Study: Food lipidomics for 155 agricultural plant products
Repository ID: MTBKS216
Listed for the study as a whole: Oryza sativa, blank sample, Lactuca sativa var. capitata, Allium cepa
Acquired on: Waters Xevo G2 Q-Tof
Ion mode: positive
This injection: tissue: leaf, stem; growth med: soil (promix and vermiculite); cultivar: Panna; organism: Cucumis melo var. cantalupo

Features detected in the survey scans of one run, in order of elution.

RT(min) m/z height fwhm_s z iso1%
11.08 758.570 3.6e2 4 - -
11.08 717.440 3.6e2 3 - -
11.08 147.932 1.4e3 5 - -
11.09 955.888 4.1e2 2 - -
11.10 170.153 5.0e2 2 - -
11.10 714.504 4.9e2 2 - -
11.11 688.502 7.6e2 1 - -
11.11 129.105 5.4e2 3 - -
11.11 756.556 3.4e2 3 - -
11.11 171.150 6.5e2 9 - -
11.11 197.164 3.4e2 2 - -
11.11 710.474 4.6e2 4 - -
11.12 690.502 5.7e2 3 - -
11.12 279.159 5.3e2 2 - -
11.12 151.096 4.4e2 2 - -
11.13 158.159 4.7e2 2 - -
11.13 715.518 3.4e2 1 - -
11.13 137.106 3.8e2 12 - -
11.13 139.127 3.4e2 3 - -
11.14 190.957 1.0e3 8 - -
11.14 688.492 8.5e2 8 - -
11.14 139.119 6.3e2 1 - -
11.14 1248.073 4.4e2 2 - -
11.14 156.137 4.4e2 11 - -
11.15 450.361 4.4e2 6 - -
11.15 871.567 1.1e3 4 - -
11.15 894.540 5.1e2 3 1 74
11.15 689.487 3.9e2 4 - -
11.16 111.092 1.0e3 2 - -
11.16 156.103 3.5e2 2 - -
11.16 188.958 8.9e2 10 - -
11.16 139.123 7.0e2 6 - -
11.16 536.442 6.9e2 5 - -
11.16 142.122 6.2e2 5 - -
11.16 199.173 3.9e2 2 - -
11.17 1111.028 3.6e2 3 - -
11.18 693.445 4.2e2 5 - -
11.18 1037.989 3.3e2 4 - -
11.18 690.508 7.6e2 1 - -
11.19 872.562 6.2e2 7 - -
11.19 183.152 8.5e2 2 - -
11.19 169.136 1.2e3 2 - -
11.19 893.531 6.6e2 2 1 58
11.19 872.576 5.0e2 7 - -
11.19 392.290 3.8e2 2 - -
11.20 114.091 7.8e2 2 - -
11.20 167.036 3.6e2 1 - -
11.20 142.120 5.4e2 2 - -
11.20 184.152 3.4e2 1 - -
11.22 450.362 3.9e2 2 - -
11.22 129.099 6.3e2 1 - -
11.22 716.520 4.4e2 3 - -
11.22 693.454 3.9e2 5 - -
11.23 714.521 5.7e2 2 - -
11.23 427.380 5.0e2 2 - -
11.23 689.494 4.7e2 5 - -
11.23 151.126 3.6e2 3 - -
11.23 207.160 4.6e2 2 - -
11.24 183.150 9.0e2 3 - -
11.24 690.494 6.8e2 3 - -
11.25 981.911 6.7e2 1 - -
11.25 118.085 3.6e2 4 - -
11.25 153.088 3.4e2 3 - -
11.25 392.287 6.7e2 4 - -
11.25 981.935 6.5e2 7 - -
11.26 995.950 7.3e2 1 - -
11.26 893.547 7.6e2 6 - -
11.26 714.506 5.8e2 3 - -
11.26 199.170 5.4e2 4 - -
11.26 968.938 5.1e2 4 - -
11.26 171.153 4.1e2 2 - -
11.27 188.959 8.4e2 1 - -
11.27 690.504 7.2e2 3 - -
11.27 410.392 5.8e2 2 - -
11.27 982.944 1.1e3 5 - -
11.27 712.497 7.3e2 3 - -
11.27 158.157 3.6e2 5 - -
11.28 149.024 1.4e3 2 - -
11.28 151.121 9.4e2 2 - -
11.28 142.123 5.9e2 2 - -
11.28 1194.103 5.9e2 3 - -
11.28 690.514 5.9e2 4 - -
11.28 427.372 4.8e2 1 - -
11.28 410.383 5.9e2 7 - -
11.28 188.963 5.7e2 1 - -
11.29 1193.092 5.3e2 2 - -
11.29 945.864 4.3e2 3 - -
11.29 872.571 5.2e2 3 - -
11.30 767.754 4.9e2 2 - -
11.30 139.118 4.8e2 3 - -
11.30 125.108 6.7e2 2 - -
11.30 301.222 5.7e2 1 - -
11.31 688.485 1.1e3 8 - -
11.31 183.150 8.3e2 3 - -
11.31 983.957 5.5e2 2 - -
11.31 871.564 8.0e2 2 - -
11.31 279.158 4.3e2 3 - -
11.31 1046.917 3.8e2 3 - -
11.32 982.934 6.7e2 2 - -
11.32 756.562 4.2e2 6 - -
11.32 712.494 6.9e2 2 - -
11.32 190.958 9.6e2 8 - -
11.32 1193.115 5.7e2 5 - -
11.32 872.586 5.4e2 4 1 20
11.33 151.126 4.8e2 2 - -
11.33 155.119 7.0e2 8 - -
11.33 129.103 5.4e2 4 - -
11.34 714.497 5.5e2 2 - -
11.34 696.444 5.5e2 1 - -
11.34 758.568 3.9e2 4 - -
11.34 1048.956 3.8e2 2 - -
11.34 1047.967 1.2e3 2 - -
11.34 301.215 5.0e2 10 - -
11.35 1046.978 8.2e2 3 - -
11.35 1090.019 4.5e2 1 - -
11.35 338.334 3.7e2 4 - -
11.35 167.033 3.4e2 2 - -
11.35 171.139 5.5e2 2 - -
11.35 213.189 3.4e2 2 - -
11.36 808.759 5.8e2 2 - -
11.36 409.383 1.7e3 11 - -
11.36 391.284 1.5e3 5 1 38
11.36 689.501 5.8e2 3 - -
11.36 710.475 4.6e2 6 - -
11.36 156.137 4.0e2 3 - -
11.37 756.538 5.0e2 4 - -
11.38 149.932 1.3e3 14 - -
11.38 427.384 5.3e2 1 - -
11.38 170.155 3.9e2 2 - -
11.38 693.446 3.4e2 3 - -
11.39 155.116 8.0e2 2 - -
11.39 782.589 3.8e2 1 - -
11.39 872.571 5.4e2 3 - -
11.39 894.534 5.1e2 3 - -
11.39 690.492 4.9e2 1 - -
11.39 149.023 7.4e2 3 - -
11.39 151.122 7.2e2 2 - -
11.39 756.554 4.0e2 3 - -
11.40 301.217 3.8e2 1 - -
11.40 129.104 5.2e2 11 - -
11.40 436.340 4.5e2 3 - -
11.40 103.112 4.4e2 2 - -
11.40 199.171 3.8e2 2 - -
11.41 158.155 4.2e2 2 - -
11.41 279.161 3.8e2 2 - -
11.41 536.432 3.6e2 4 - -
11.42 190.957 1.1e3 9 - -
11.42 1195.154 5.7e2 2 - -
11.42 537.440 4.1e2 3 - -
11.42 1034.939 4.3e2 2 - -
11.43 170.130 1.6e3 25 - -
11.43 766.731 3.8e2 2 - -
11.43 279.155 4.4e2 2 - -
11.43 693.449 3.9e2 4 - -
11.43 167.037 3.5e2 4 - -
11.44 171.151 6.7e2 3 - -
11.44 142.124 5.5e2 5 - -
11.44 392.293 4.8e2 3 - -
11.44 872.579 6.2e2 2 - -
11.44 427.376 5.8e2 7 - -
11.45 1195.116 7.5e2 2 1 78
11.45 139.123 5.7e2 13 - -
11.45 391.286 1.6e3 2 - -
11.45 190.962 7.3e2 2 - -
11.45 125.107 6.4e2 2 - -
11.46 450.351 5.1e2 4 - -
11.46 871.586 5.6e2 3 - -
11.47 766.744 6.2e2 2 - -
11.47 1195.156 4.3e2 3 - -
11.47 199.172 3.5e2 3 - -
11.47 1195.127 6.3e2 4 - -
11.47 536.444 4.1e2 7 - -
11.48 871.569 8.0e2 7 - -
11.49 1196.144 6.1e2 4 - -
11.49 183.149 9.7e2 3 - -
11.49 158.156 3.8e2 3 - -
11.49 207.163 3.7e2 2 - -
11.50 128.108 1.5e3 6 - -
11.50 689.483 4.9e2 3 - -
11.50 688.493 1.1e3 2 - -
11.50 151.124 6.0e2 8 - -
11.51 894.531 6.2e2 2 - -
11.52 893.542 6.2e2 3 1 74
11.52 756.557 3.7e2 11 - -
11.52 171.150 6.3e2 4 - -
11.52 198.156 3.3e2 2 - -
11.53 392.284 6.2e2 7 - -
11.53 199.171 5.0e2 2 - -
11.53 954.913 3.5e2 3 - -
11.53 982.941 9.1e2 3 - -
11.53 714.499 4.2e2 3 - -
11.53 171.146 4.1e2 4 - -
11.53 872.548 3.6e2 2 - -
11.54 188.959 1.3e3 19 - -
11.54 149.023 1.1e3 5 - -
11.54 301.213 4.9e2 4 - -
11.54 932.915 4.6e2 7 - -
11.54 794.775 6.6e2 3 1 45
11.54 158.156 4.6e2 3 - -
11.54 984.931 3.9e2 2 - -
11.54 209.082 3.4e2 1 - -
11.55 128.104 8.5e2 2 - -
11.55 125.107 6.6e2 3 - -
11.55 954.929 4.6e2 3 - -
11.56 171.151 5.2e2 2 - -
11.56 125.111 5.1e2 2 - -
11.56 689.490 4.1e2 3 - -
11.57 114.092 8.2e2 7 - -
11.57 871.579 6.5e2 2 - -
11.57 710.465 5.3e2 3 - -
11.57 149.932 1.2e3 9 - -
11.57 713.504 4.1e2 2 - -
11.57 151.127 3.9e2 2 - -
11.57 760.570 3.4e2 1 - -
11.57 983.902 3.6e2 3 - -
11.57 978.939 3.5e2 2 - -
11.58 982.921 1.3e3 2 - -
11.58 410.385 8.2e2 7 - -
11.58 156.139 5.3e2 5 - -
11.58 183.101 3.6e2 2 - -
11.58 689.505 3.4e2 2 - -
11.58 427.366 4.5e2 1 - -
11.58 954.912 4.0e2 3 - -
11.58 758.570 3.4e2 2 - -
11.59 427.382 6.7e2 6 - -
11.60 689.488 5.5e2 5 - -
11.60 836.819 4.5e2 2 - -
11.60 190.955 7.9e2 2 - -
11.60 199.172 4.4e2 5 - -
11.61 871.564 7.4e2 4 - -
11.61 758.553 4.1e2 1 - -
11.61 125.110 5.6e2 2 - -
11.62 893.553 5.8e2 2 - -
11.62 688.473 5.3e2 5 - -
11.62 536.432 5.1e2 5 - -
11.63 137.106 5.0e2 2 - -
11.63 142.124 4.8e2 4 - -
11.63 301.211 4.5e2 4 - -
11.63 279.160 5.4e2 6 - -
11.63 129.101 4.7e2 5 - -
11.63 894.511 3.5e2 3 - -
11.64 690.480 4.1e2 4 - -
11.64 714.506 5.4e2 4 - -
11.64 167.031 3.8e2 1 - -
11.65 149.023 9.2e2 5 - -
11.65 536.437 6.5e2 1 - -
11.66 536.418 4.9e2 2 - -
11.66 183.149 8.5e2 10 - -
11.66 125.108 6.6e2 7 - -
11.66 151.125 5.9e2 5 - -
11.66 207.158 4.4e2 4 - -
11.66 151.096 3.9e2 1 - -
11.66 156.135 3.3e2 4 - -
11.67 213.184 3.9e2 2 - -
11.67 170.127 1.5e3 5 - -
11.67 794.776 4.2e2 1 - -
11.67 713.490 4.0e2 2 - -
11.68 693.446 4.6e2 4 - -
11.68 114.085 4.6e2 2 - -
11.68 893.549 4.4e2 3 - -
11.69 149.024 1.1e3 5 - -
11.69 167.035 5.2e2 3 - -
11.69 137.109 3.4e2 4 - -
11.70 872.572 8.0e2 3 - -
11.70 149.018 8.1e2 1 - -
11.70 114.095 4.0e2 3 - -
11.70 710.478 7.3e2 2 - -
11.70 199.168 4.5e2 2 - -
11.70 710.460 4.2e2 3 - -
11.70 894.557 3.5e2 3 - -
11.71 427.380 6.5e2 4 - -
11.71 758.564 3.8e2 2 - -
11.71 279.148 3.6e2 2 - -
11.72 691.514 3.8e2 3 - -
11.72 301.217 3.7e2 4 - -
11.73 688.492 8.2e2 6 1 53
11.73 536.431 6.9e2 1 - -
11.73 211.133 4.2e2 2 - -
11.74 450.352 5.2e2 4 - -
11.74 137.107 4.0e2 2 - -
11.74 170.152 3.8e2 2 - -
11.74 712.479 4.0e2 3 - -
11.74 279.163 4.6e2 2 - -
11.75 167.032 3.7e2 2 - -
11.75 427.372 5.6e2 2 - -
11.75 301.218 3.5e2 1 - -
11.76 871.580 7.4e2 8 - -
11.76 712.502 7.1e2 1 - -
11.76 188.196 5.3e2 2 - -
11.76 207.161 4.8e2 4 - -
11.76 419.312 3.7e2 1 - -
11.76 158.153 5.4e2 4 - -
11.76 573.486 3.4e2 2 - -
11.77 710.487 6.1e2 2 - -
11.77 714.499 5.7e2 6 - -
11.77 409.382 4.8e2 2 - -
11.77 688.495 7.7e2 2 - -
11.77 756.557 3.8e2 3 1 61
11.77 118.084 3.3e2 1 - -
11.78 149.023 8.5e2 5 - -
11.78 1066.008 3.9e2 2 - -
11.79 1022.958 1.6e3 5 - -
11.79 893.534 5.2e2 4 - -
11.79 149.026 5.2e2 3 - -
11.79 155.120 4.6e2 2 - -
11.79 170.155 4.1e2 3 - -
11.80 893.547 1.0e3 3 - -
11.80 167.034 4.5e2 3 - -
11.80 139.123 7.7e2 7 - -
11.80 338.333 4.4e2 3 - -
11.80 690.484 4.0e2 3 - -
11.81 392.284 7.2e2 4 - -
11.81 279.158 6.6e2 3 - -
11.81 151.124 6.2e2 7 - -
11.81 536.439 4.4e2 5 1 43
11.81 149.931 1.4e3 8 - -
11.81 871.591 5.8e2 4 1 81
11.81 712.471 5.6e2 1 - -
11.81 450.346 5.3e2 3 - -
11.81 688.482 8.5e2 2 1 40
11.81 1051.004 4.2e2 2 - -
11.82 1023.969 1.2e3 7 - -
11.82 217.107 4.6e2 2 - -
11.82 1050.983 4.5e2 2 - -
11.82 894.551 4.3e2 3 - -
11.82 156.114 3.3e2 2 - -
11.82 944.262 5.0e2 2 - -
11.82 822.748 4.3e2 3 - -
11.82 172.169 3.5e2 2 - -
11.83 871.566 7.6e2 3 1 58
11.83 142.126 5.3e2 3 - -
11.84 756.564 6.4e2 1 - -
11.84 156.135 4.2e2 2 - -
11.85 190.956 1.1e3 8 - -
11.85 688.480 1.1e3 3 - -
11.85 155.117 6.0e2 8 - -
11.85 171.154 4.4e2 2 - -
11.85 1048.985 6.8e2 3 - -
11.85 137.107 3.7e2 2 - -
11.85 207.157 3.4e2 5 - -
11.85 1022.974 9.8e2 2 - -
11.85 139.126 4.8e2 3 - -
11.86 536.443 7.2e2 2 1 28
11.86 114.090 6.9e2 5 - -
11.87 427.376 8.3e2 2 - -
11.87 968.955 4.7e2 3 - -
11.88 688.496 8.4e2 3 1 47
11.88 893.548 5.9e2 3 - -
11.88 151.122 5.3e2 4 - -
11.89 893.536 6.0e2 2 - -
11.89 129.108 4.0e2 3 - -
11.89 170.151 3.7e2 1 - -
11.90 301.219 5.0e2 3 - -
11.90 871.571 8.4e2 1 - -
11.90 183.148 8.1e2 10 - -
11.90 968.938 8.1e2 3 - -
11.90 167.034 6.0e2 4 - -
11.90 142.123 5.1e2 4 - -
11.90 171.140 4.5e2 2 - -
11.91 129.104 5.0e2 2 - -
11.91 712.480 3.3e2 3 - -
11.92 137.107 3.8e2 4 - -
11.92 450.357 4.6e2 2 - -
11.92 1010.979 4.1e2 2 - -
11.92 155.114 7.6e2 1 - -
11.93 712.510 7.0e2 2 - -
11.93 409.384 5.4e2 3 - -
11.94 151.118 5.9e2 2 - -
11.94 279.159 3.8e2 5 - -
11.94 251.184 3.5e2 2 - -
11.94 392.286 5.6e2 2 - -
11.94 427.381 5.3e2 3 - -
11.95 125.106 7.5e2 4 - -
11.95 171.150 5.3e2 5 - -
11.95 872.576 4.8e2 2 - -
11.95 156.141 4.4e2 1 - -
11.95 285.224 4.1e2 2 - -
11.95 170.129 1.3e3 3 - -
11.95 158.155 4.6e2 6 - -
11.95 118.088 3.4e2 3 - -
11.96 198.155 5.2e2 2 - -
11.96 907.526 3.5e2 2 - -
11.97 688.491 1.2e3 2 - -
11.97 969.932 7.5e2 2 - -
11.98 301.214 5.7e2 5 - -
11.98 190.959 9.7e2 9 - -
11.98 689.491 7.2e2 2 - -
11.99 207.158 5.7e2 5 - -
11.99 213.147 4.5e2 2 - -
11.99 716.526 3.5e2 3 - -
12.00 712.495 4.6e2 5 - -
12.00 756.550 4.5e2 2 1 49
12.01 171.155 5.3e2 2 - -
12.01 129.105 3.5e2 3 - -
12.01 968.961 3.3e2 3 - -
12.01 139.125 5.2e2 2 - -
12.02 199.170 4.0e2 2 - -
12.02 338.343 3.6e2 3 - -
12.02 1455.313 3.4e2 2 - -
12.03 836.815 4.3e2 3 - -
